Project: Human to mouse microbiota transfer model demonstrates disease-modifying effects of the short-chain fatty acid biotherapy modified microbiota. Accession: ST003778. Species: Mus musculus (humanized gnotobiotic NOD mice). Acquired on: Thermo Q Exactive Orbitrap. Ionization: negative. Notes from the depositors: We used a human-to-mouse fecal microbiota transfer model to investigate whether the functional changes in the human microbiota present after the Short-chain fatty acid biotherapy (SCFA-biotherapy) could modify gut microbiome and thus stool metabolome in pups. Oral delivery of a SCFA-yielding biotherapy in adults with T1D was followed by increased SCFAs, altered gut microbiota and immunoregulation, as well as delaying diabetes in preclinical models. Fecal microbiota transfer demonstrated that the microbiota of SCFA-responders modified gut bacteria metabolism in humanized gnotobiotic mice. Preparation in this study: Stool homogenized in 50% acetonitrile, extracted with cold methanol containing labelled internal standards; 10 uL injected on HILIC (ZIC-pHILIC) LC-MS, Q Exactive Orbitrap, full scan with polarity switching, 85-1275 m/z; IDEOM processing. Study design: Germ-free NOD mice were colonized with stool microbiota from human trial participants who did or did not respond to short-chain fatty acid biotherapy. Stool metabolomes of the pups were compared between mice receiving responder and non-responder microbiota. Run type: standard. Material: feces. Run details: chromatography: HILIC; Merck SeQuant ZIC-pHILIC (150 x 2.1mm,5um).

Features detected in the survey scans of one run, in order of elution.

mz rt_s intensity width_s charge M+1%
197.9579 1634 8.9e4 14 - -
320.8956 1634 6.5e4 13 - -
104.9999 1634 6.2e4 14 - -
112.0515 1634 4.5e4 8 - -
307.0841 1634 4.0e4 6 - -
94.9695 1635 1.1e5 6 - -
94.9888 1635 1.1e5 14 - -
297.9173 1635 5.2e4 7 - -
220.9362 1636 1.2e5 15 - -
176.9359 1636 1.1e5 14 - -
288.0580 1636 6.2e4 7 - -
248.0797 1636 5.4e4 11 - -
213.7840 1636 5.4e4 11 - -
314.8863 1636 4.5e4 7 - -
119.0499 1636 4.4e4 20 - -
549.2976 1636 4.4e4 5 - -
215.7814 1636 4.3e4 7 - -
194.8554 1636 3.7e4 8 - -
125.0244 1636 3.4e4 7 - -
380.0253 1636 3.3e4 6 - -
154.9598 1637 1.3e5 17 - -
89.0244 1637 1.1e5 420 - -
187.0622 1637 9.5e4 16 - -
151.0624 1637 7.9e4 14 - -
114.0559 1637 5.9e4 18 - -
759.4206 1637 3.4e4 6 - -
243.1963 1637 6.4e4 8 - -
624.5188 1637 4.3e4 5 - -
146.0723 1637 4.3e4 7 - -
192.0777 1637 4.1e4 11 - -
103.0147 1638 1.6e5 40 - -
496.3051 1638 9.0e4 7 - -
135.0564 1638 8.6e4 7 - -
315.2535 1638 6.9e4 8 - -
256.0855 1638 6.4e4 14 - -
483.3186 1638 6.3e4 7 - -
207.0883 1638 4.1e4 11 - -
98.9667 1639 1.7e5 17 - -
149.0468 1639 1.6e5 18 - -
118.0410 1639 1.6e5 11 - -
98.0357 1639 1.3e5 16 - -
137.0468 1639 1.2e5 16 - -
138.9875 1639 1.0e5 20 - -
160.0516 1639 1.0e5 17 - -
166.0088 1639 9.8e4 6 - -
116.0253 1639 9.4e4 17 - -
120.0202 1639 8.8e4 21 - -
205.0730 1639 8.1e4 6 - -
192.1030 1639 7.2e4 14 - -
157.0868 1639 6.7e4 19 - -
138.0559 1639 6.5e4 18 - -
182.0094 1639 6.3e4 8 - -
216.0891 1639 5.1e4 12 - -
124.0402 1639 5.0e4 19 - -
241.1808 1639 4.8e4 9 - -
169.0527 1639 3.5e4 9 - -
113.0243 1639 3.2e4 10 - -
250.0366 1640 1.9e5 46 - -
116.9284 1640 1.9e5 25 - -
161.0467 1640 1.1e5 16 - -
132.8678 1640 9.2e4 13 - -
178.0621 1640 7.5e4 15 - -
160.9111 1640 6.6e4 7 - -
165.0780 1640 4.6e4 8 - -
134.0470 1640 4.3e4 17 - -
121.0519 1641 2.0e5 8 - -
125.0719 1641 1.6e5 19 - -
162.0673 1641 1.6e5 9 - -
133.0518 1641 1.5e5 10 - -
147.0675 1641 1.4e5 14 - -
157.0514 1641 1.4e5 14 - -
189.0780 1641 1.4e5 16 - -
93.0092 1641 1.3e5 3 - -
177.0780 1641 1.2e5 12 - -
127.0875 1641 1.2e5 14 - -
186.0782 1641 1.1e5 13 - -
173.0465 1641 1.1e5 7 - -
164.0829 1641 1.1e5 7 - -
191.0572 1641 1.1e5 12 - -
129.0556 1641 9.9e4 38 - -
202.0733 1641 9.6e4 14 - -
104.0253 1641 9.1e4 7 - -
144.0566 1641 8.7e4 7 - -
134.8651 1641 8.5e4 8 - -
90.0096 1641 7.7e4 8 - -
184.0624 1641 7.7e4 5 - -
133.0407 1641 7.6e4 7 - -
134.0723 1641 6.8e4 12 - -
143.0825 1641 6.4e4 17 - -
172.0627 1641 6.0e4 9 - -
178.0987 1641 4.9e4 11 - -
105.0456 1642 1.7e5 16 - -
209.1546 1642 1.4e5 25 - -
155.0824 1642 8.8e4 31 - -
266.1510 1642 5.6e4 7 - -
965.6623 1642 5.6e4 4 - -
194.9522 1642 5.3e4 17 - -
141.0919 1642 4.6e4 19 - -
210.1497 1643 8.8e4 10 - -
117.0555 1643 6.8e4 22 - -
152.0715 1643 6.3e4 24 - -
155.1077 1643 4.7e4 21 - -
129.0920 1644 1.9e5 35 - -
207.1389 1644 1.8e5 24 - -
253.1443 1644 1.8e5 17 - -
169.8339 1644 1.5e5 9 - -
239.1397 1644 1.0e5 7 - -
106.0372 1644 6.5e4 13 - -
318.0332 1644 6.2e4 13 - -
120.9722 1645 2.0e5 26 - -
225.1521 1645 1.5e5 5 - -
227.1662 1645 1.4e5 16 - -
101.0606 1645 1.3e5 51 - -
167.8366 1645 1.1e5 9 - -
241.1918 1645 1.1e5 6 - -
225.1244 1645 7.3e4 7 - -
165.0410 1645 6.5e4 14 - -
151.0399 1645 6.0e4 25 - -
286.1772 1646 1.6e5 15 - -
271.1663 1646 1.2e5 18 - -
290.1765 1646 1.1e5 11 - -
135.0449 1646 7.5e4 20 - -
251.1648 1646 6.8e4 18 - -
339.1999 1647 1.6e5 17 - -
226.1814 1647 1.5e5 18 - -
488.8763 1647 1.4e5 20 - -
126.9049 1648 1.7e5 25 - -
391.2962 1648 1.6e5 20 - -
355.1872 1648 1.2e5 19 - -
212.0750 1648 1.0e5 27 - -
213.1607 1648 1.0e5 13 - -
265.1195 1648 7.9e4 9 - -
143.0712 1648 7.8e4 32 - -
140.0715 1648 7.7e4 27 - -
207.1501 1649 1.9e5 22 - -
492.8707 1649 1.8e5 15 - -
213.1859 1649 1.6e5 29 - -
451.3936 1649 1.2e5 19 - -
238.1278 1649 1.2e5 25 - -
92.0654 1649 6.5e4 15 - -
118.9419 1649 5.4e4 15 - -
127.0762 1649 5.4e4 5 - -
700.4811 1649 1.5e5 28 - -
223.1338 1649 1.2e5 18 - -
171.1025 1649 1.1e5 32 - -
277.2000 1649 7.5e4 15 - -
198.0594 1650 1.8e5 14 - -
206.1547 1650 1.4e5 18 - -
534.2558 1650 1.3e5 27 - -
194.0821 1650 9.9e4 16 - -
213.9636 1650 9.5e4 20 - -
220.1789 1650 7.1e4 9 - -
253.2172 1651 1.6e5 20 - -
454.3370 1651 1.1e5 21 - -
513.8295 1651 1.0e5 6 - -
87.0450 1651 1.0e5 36 - -
110.9998 1651 5.3e4 11 - -
371.2183 1652 1.8e5 58 - -
170.1185 1652 1.4e5 19 - -
301.2383 1652 1.1e5 24 - -
135.9449 1652 9.9e4 24 - -
341.2807 1652 9.9e4 17 - -
234.1586 1652 6.8e4 9 - -
213.0557 1653 1.7e5 21 - -
239.0672 1653 1.7e5 23 - -
220.1345 1653 1.4e5 18 - -
718.4864 1653 9.2e4 6 - -
238.1085 1653 8.6e4 12 - -
325.1842 1654 1.9e5 26 - -
353.2002 1654 1.8e5 24 - -
100.9820 1654 1.0e5 21 - -
241.1919 1654 8.8e4 5 - -
162.9027 1654 8.5e4 9 - -
154.0983 1654 5.2e4 14 - -
145.1232 1655 2.0e5 18 - -
715.4710 1655 1.9e5 30 - -
198.1861 1655 1.1e5 14 - -
115.0399 1655 1.1e5 42 - -
223.1815 1655 1.1e5 16 - -
287.1612 1655 9.4e4 10 - -
165.0191 1655 7.7e4 22 - -
717.4819 1656 1.9e5 27 - -
680.5044 1656 1.7e5 21 - -
783.4584 1656 1.6e5 18 - -
845.4590 1656 1.3e5 31 - -
738.5119 1656 1.2e5 25 - -
297.1529 1656 9.7e4 20 - -
146.0243 1656 6.6e4 7 - -
96.9847 1656 6.1e4 12 - -
517.3325 1657 1.4e5 22 - -
263.1293 1657 1.3e5 40 - -
153.0376 1657 1.2e5 17 - -
965.6617 1657 1.2e5 30 - -
135.0450 1657 7.0e4 17 - -
229.2075 1658 1.6e5 21 - -
823.4775 1658 1.2e5 8 - -
232.0437 1658 9.3e4 16 - -
117.0556 1658 4.2e4 7 - -
185.1056 1659 1.7e5 38 - -
251.1649 1659 8.9e4 8 - -
